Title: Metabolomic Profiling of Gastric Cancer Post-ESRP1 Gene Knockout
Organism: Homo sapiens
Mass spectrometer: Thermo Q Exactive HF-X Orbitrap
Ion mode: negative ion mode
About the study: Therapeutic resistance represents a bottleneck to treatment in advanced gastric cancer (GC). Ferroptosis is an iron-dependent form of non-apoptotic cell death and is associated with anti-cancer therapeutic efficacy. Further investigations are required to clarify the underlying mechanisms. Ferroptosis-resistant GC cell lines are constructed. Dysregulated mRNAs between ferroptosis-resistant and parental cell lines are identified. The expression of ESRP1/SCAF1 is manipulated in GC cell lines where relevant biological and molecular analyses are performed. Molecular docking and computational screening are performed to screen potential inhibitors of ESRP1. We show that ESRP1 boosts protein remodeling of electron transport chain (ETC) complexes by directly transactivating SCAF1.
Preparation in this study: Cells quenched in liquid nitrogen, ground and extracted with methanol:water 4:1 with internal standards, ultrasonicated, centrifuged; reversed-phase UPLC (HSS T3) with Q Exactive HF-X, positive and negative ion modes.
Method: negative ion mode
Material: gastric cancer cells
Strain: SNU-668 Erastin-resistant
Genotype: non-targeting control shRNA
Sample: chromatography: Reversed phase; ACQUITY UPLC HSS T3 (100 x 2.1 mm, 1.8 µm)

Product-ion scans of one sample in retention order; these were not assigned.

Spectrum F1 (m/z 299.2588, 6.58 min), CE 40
mz  Height
59.0128  6
92.9267  40
94.9246  16
119.9454  3
121.9427  4
196.8691  3
253.2536  46
254.2575  9
299.2589  100

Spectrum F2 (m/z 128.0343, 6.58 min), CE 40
mz  Height
61.9873  100
81.2720  6
115.2984  6
128.0340  49

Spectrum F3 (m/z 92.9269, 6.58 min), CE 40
mz  Height
92.9269  100
92.9493  2

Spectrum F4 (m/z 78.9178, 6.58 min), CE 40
mz  Height
78.9178  100
78.9385  1
78.9578  1

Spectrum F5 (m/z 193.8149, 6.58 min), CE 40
mz  Height
158.8458  10
160.8413  100
193.8150  4

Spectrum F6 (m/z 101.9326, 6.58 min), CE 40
mz  Height
74.9601  6
77.1847  6
101.9341  100

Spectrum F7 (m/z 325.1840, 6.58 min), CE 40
mz  Height
61.9873  6
92.9269  16
94.9241  4
119.9457  5
150.8856  2
183.0113  37
184.0176  7
197.0271  2
303.0705  2
325.1841  100

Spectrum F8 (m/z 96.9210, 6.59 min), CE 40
mz  Height
78.9581  26
78.9665  6
96.9210  100

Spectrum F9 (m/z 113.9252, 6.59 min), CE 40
mz  Height
97.9301  10
99.9247  100
113.9252  36

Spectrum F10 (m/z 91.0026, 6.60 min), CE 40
mz  Height
52.3250  95
55.1552  100
84.0918  98

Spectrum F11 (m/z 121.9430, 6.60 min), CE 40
mz  Height
61.9873  100
63.9915  3
121.9436  4

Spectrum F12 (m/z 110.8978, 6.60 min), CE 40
mz  Height
55.9570  21
68.9947  77
110.8980  100

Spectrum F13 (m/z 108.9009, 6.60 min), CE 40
mz  Height
53.9083  14
80.1254  22
80.1496  17
81.3034  16
108.9013  100

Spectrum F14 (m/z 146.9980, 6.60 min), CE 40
mz  Height
61.9872  100

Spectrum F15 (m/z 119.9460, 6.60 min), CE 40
mz  Height
61.9873  100
119.9459  3

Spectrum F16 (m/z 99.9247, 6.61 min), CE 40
mz  Height
83.9292  1
99.9246  100

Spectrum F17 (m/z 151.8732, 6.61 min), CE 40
mz  Height
78.9584  4
80.1058  3
92.9268  48
94.9239  100
109.0284  4
118.8990  9
120.8948  6
131.9902  3
151.8732  99

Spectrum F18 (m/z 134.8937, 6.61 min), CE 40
mz  Height
61.9873  1
99.9246  4
134.8937  100

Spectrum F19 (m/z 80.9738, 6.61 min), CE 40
mz  Height
80.9157  100
80.9374  1

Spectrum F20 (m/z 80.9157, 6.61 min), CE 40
mz  Height
80.9157  100
80.9377  1

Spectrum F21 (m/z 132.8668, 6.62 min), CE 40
mz  Height
97.9295  2
99.9246  26
100.9327  17
101.9323  2
115.9196  100
116.9197  14
117.9187  3
132.8669  36

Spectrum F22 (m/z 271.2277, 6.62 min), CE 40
mz  Height
92.9267  37
94.9239  100
96.9207  23
152.8831  16
154.8794  9
210.8416  4
212.8400  9
225.2226  44
226.2255  7
271.2279  90

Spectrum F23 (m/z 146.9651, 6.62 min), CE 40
mz  Height
61.9872  100

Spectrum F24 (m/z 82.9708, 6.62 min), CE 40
mz  Height
82.9530  100

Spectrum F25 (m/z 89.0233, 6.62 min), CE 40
mz  Height
56.3118  2
66.2539  2
71.0126  3
89.0233  100

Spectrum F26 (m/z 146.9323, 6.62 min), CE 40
mz  Height
61.9873  100

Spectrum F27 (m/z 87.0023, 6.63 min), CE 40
mz  Height
71.0127  2
87.0023  100

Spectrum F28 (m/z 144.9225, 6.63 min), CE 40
mz  Height
61.9872  100

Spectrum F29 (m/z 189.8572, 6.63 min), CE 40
mz  Height
61.9873  23
102.9476  4
142.0493  3
143.8643  100
144.8665  3
145.8616  15
148.0421  2
161.8746  15
189.8576  11

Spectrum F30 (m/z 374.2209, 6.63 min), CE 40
mz  Height
61.9873  45
92.9269  35
112.0305  31
303.0762  62
374.2198  100
